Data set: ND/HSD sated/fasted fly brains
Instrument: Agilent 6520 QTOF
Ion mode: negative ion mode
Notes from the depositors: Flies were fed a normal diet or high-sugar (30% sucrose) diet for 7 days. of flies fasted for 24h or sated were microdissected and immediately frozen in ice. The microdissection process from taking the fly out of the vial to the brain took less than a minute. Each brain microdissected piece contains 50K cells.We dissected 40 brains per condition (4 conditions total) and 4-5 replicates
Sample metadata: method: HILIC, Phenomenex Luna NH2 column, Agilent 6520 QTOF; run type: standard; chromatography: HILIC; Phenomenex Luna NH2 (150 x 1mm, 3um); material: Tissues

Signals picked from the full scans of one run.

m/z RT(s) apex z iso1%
320.890 1641 6.3e2 - -
192.070 1642 7.7e2 - -
461.305 1642 6.1e2 - -
555.812 1642 5.4e2 - -
293.178 1643 8.5e2 - -
672.751 1643 7.4e2 - -
177.040 1643 7.3e2 - -
382.904 1643 5.6e2 - -
271.157 1643 5.3e2 - -
313.906 1644 9.4e2 - -
494.961 1644 6.3e2 - -
275.105 1644 5.4e2 - -
283.263 1645 1.3e3 - -
312.983 1645 9.5e2 - -
983.992 1645 6.4e2 - -
432.836 1646 8.2e2 - -
320.885 1646 6.3e2 - -
597.813 1646 5.9e2 - -
416.266 1647 9.6e2 - -
337.063 1647 8.2e2 - -
683.791 1647 7.0e2 - -
543.847 1647 6.2e2 - -
285.101 1648 7.5e2 - -
537.806 1649 1.3e3 - -
439.113 1649 9.7e2 - -
517.090 1649 7.3e2 - -
475.034 1649 6.3e2 - -
804.763 1649 6.1e2 1 64
196.995 1649 5.7e2 - -
227.201 1650 1.1e3 - -
613.786 1650 9.5e2 - -
630.794 1650 8.8e2 - -
655.788 1650 8.6e2 - -
193.052 1650 7.8e2 - -
380.967 1650 7.6e2 - -
225.513 1650 6.9e2 - -
272.945 1650 5.8e2 - -
621.817 1650 5.5e2 - -
553.818 1651 1.3e3 - -
379.908 1651 1.0e3 - -
209.069 1651 6.5e2 - -
762.763 1651 5.4e2 - -
373.862 1651 5.2e2 - -
287.912 1652 1.3e3 - -
655.798 1652 1.1e3 - -
683.787 1652 7.8e2 - -
168.963 1652 6.7e2 - -
174.892 1652 5.5e2 - -
120.035 1652 5.3e2 - -
562.823 1652 5.3e2 - -
199.171 1653 7.8e2 - -
332.905 1653 5.9e2 - -
672.752 1654 8.1e2 - -
249.976 1654 6.5e2 - -
786.755 1654 6.4e2 - -
276.925 1655 8.3e2 - -
330.985 1655 6.2e2 - -
268.154 1655 5.4e2 - -
293.174 1656 9.1e2 - -
804.770 1657 6.7e2 1 47
631.794 1657 5.6e2 - -
532.088 1658 9.3e2 - -
225.509 1658 8.1e2 - -
330.914 1659 1.3e3 - -
253.020 1659 1.1e3 - -
358.877 1659 8.4e2 - -
614.788 1659 7.4e2 - -
494.956 1659 5.8e2 - -
271.879 1659 5.5e2 - -
595.787 1660 1.3e3 - -
622.824 1660 9.6e2 - -
734.774 1660 8.2e2 - -
362.896 1660 5.8e2 - -
559.805 1660 5.7e2 - -
674.786 1660 5.5e2 - -
553.819 1661 1.3e3 - -
366.886 1661 8.2e2 - -
654.746 1661 6.0e2 - -
538.804 1662 8.0e2 - -
673.767 1662 6.0e2 - -
576.822 1662 5.9e2 - -
417.075 1662 5.7e2 - -
596.802 1663 1.2e3 - -
372.864 1663 1.1e3 - -
319.888 1663 7.8e2 - -
193.055 1663 7.2e2 - -
176.979 1663 6.6e2 - -
266.148 1664 8.1e2 - -
864.735 1664 6.2e2 - -
598.806 1664 5.5e2 - -
762.770 1665 6.4e2 - -
397.040 1665 5.7e2 - -
708.776 1666 9.8e2 - -
690.773 1666 6.3e2 - -
637.785 1667 9.6e2 - -
551.813 1667 8.4e2 - -
967.989 1667 5.8e2 - -
516.802 1668 1.0e3 - -
330.981 1668 7.0e2 - -
291.083 1669 1.1e3 - -
